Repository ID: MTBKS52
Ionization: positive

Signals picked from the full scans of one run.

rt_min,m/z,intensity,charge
16.08,492.456,1.5e1,-
16.08,927.252,1.5e1,-
16.08,115.971,1.5e1,-
16.08,716.211,1.4e1,-
16.09,583.606,2.4e1,-
16.09,509.480,1.8e1,-
16.10,562.539,5.2e1,-
16.10,630.598,3.9e1,-
16.10,666.708,2.2e1,-
16.10,704.702,2.1e1,-
16.10,511.513,1.8e1,-
16.10,668.600,1.4e1,-
16.11,538.547,5.0e1,-
16.11,646.627,4.4e1,-
16.11,585.423,4.1e1,-
16.11,591.577,3.6e1,-
16.11,586.539,2.8e1,-
16.11,113.018,2.4e1,-
16.11,933.659,1.9e1,-
16.11,559.512,1.7e1,-
16.11,728.709,1.5e1,-
16.12,182.971,4.9e1,-
16.12,538.537,4.6e1,-
16.12,615.420,3.8e1,-
16.12,243.889,2.9e1,-
16.12,339.352,2.4e1,-
16.12,525.530,2.3e1,-
16.12,415.279,1.9e1,-
16.12,317.212,1.9e1,-
16.12,217.109,1.8e1,-
16.12,102.128,1.6e1,-
16.12,532.500,1.6e1,-
16.12,726.689,1.5e1,-
16.12,101.014,1.1e1,-
16.13,633.429,4.6e1,1
16.13,548.524,4.3e1,-
16.13,181.125,2.5e1,-
16.13,631.604,2.4e1,-
16.13,445.326,2.3e1,-
16.13,647.423,2.2e1,-
16.13,558.507,2.0e1,-
16.13,508.486,1.8e1,-
16.13,140.962,1.5e1,-
16.13,114.019,1.3e1,-
16.13,650.675,4.5e1,1
16.13,526.545,3.4e1,-
16.13,672.649,2.7e1,-
16.13,642.603,2.2e1,-
16.13,494.479,1.7e1,-
16.13,758.581,1.4e1,-
16.13,603.424,1.3e1,-
16.14,590.577,5.1e1,-
16.14,638.670,3.6e1,1
16.14,664.675,3.4e1,-
16.14,496.492,3.0e1,-
16.14,665.447,2.1e1,-
16.14,105.955,1.6e1,-
16.14,660.505,1.3e1,-
16.15,596.619,5.3e1,-
16.15,582.614,4.4e1,-
16.15,581.587,3.6e1,-
16.15,644.615,3.5e1,-
16.15,537.522,2.7e1,-
16.15,555.579,2.2e1,-
16.15,541.555,2.0e1,-
16.16,593.591,4.0e1,-
16.16,628.587,2.7e1,-
16.16,684.634,1.9e1,-
16.16,662.417,1.6e1,-
16.16,716.706,1.5e1,-
16.17,510.510,3.6e1,-
16.17,537.513,2.2e1,-
16.17,273.178,1.5e1,-
16.17,635.428,1.4e1,-
16.18,674.668,3.9e1,1
16.18,656.628,2.6e1,-
16.18,663.676,2.4e1,-
16.18,584.604,2.2e1,-
16.18,668.619,2.2e1,-
16.18,228.200,2.0e1,-
16.18,489.348,1.9e1,-
16.18,702.693,1.8e1,-
16.18,497.492,1.6e1,-
16.19,616.430,3.7e1,-
16.19,547.491,2.5e1,-
16.19,661.652,2.4e1,-
16.19,661.434,2.2e1,-
16.19,480.455,2.0e1,-
16.19,136.027,1.9e1,-
16.19,399.317,1.7e1,-
16.19,528.427,1.7e1,-
16.19,763.516,1.5e1,-
16.19,538.545,5.1e1,-
16.19,660.659,3.5e1,-
16.19,567.570,3.3e1,-
16.19,290.214,3.1e1,-
16.19,523.505,2.8e1,-
16.19,385.292,2.8e1,-
16.19,635.639,2.6e1,-
16.19,170.102,1.5e1,-
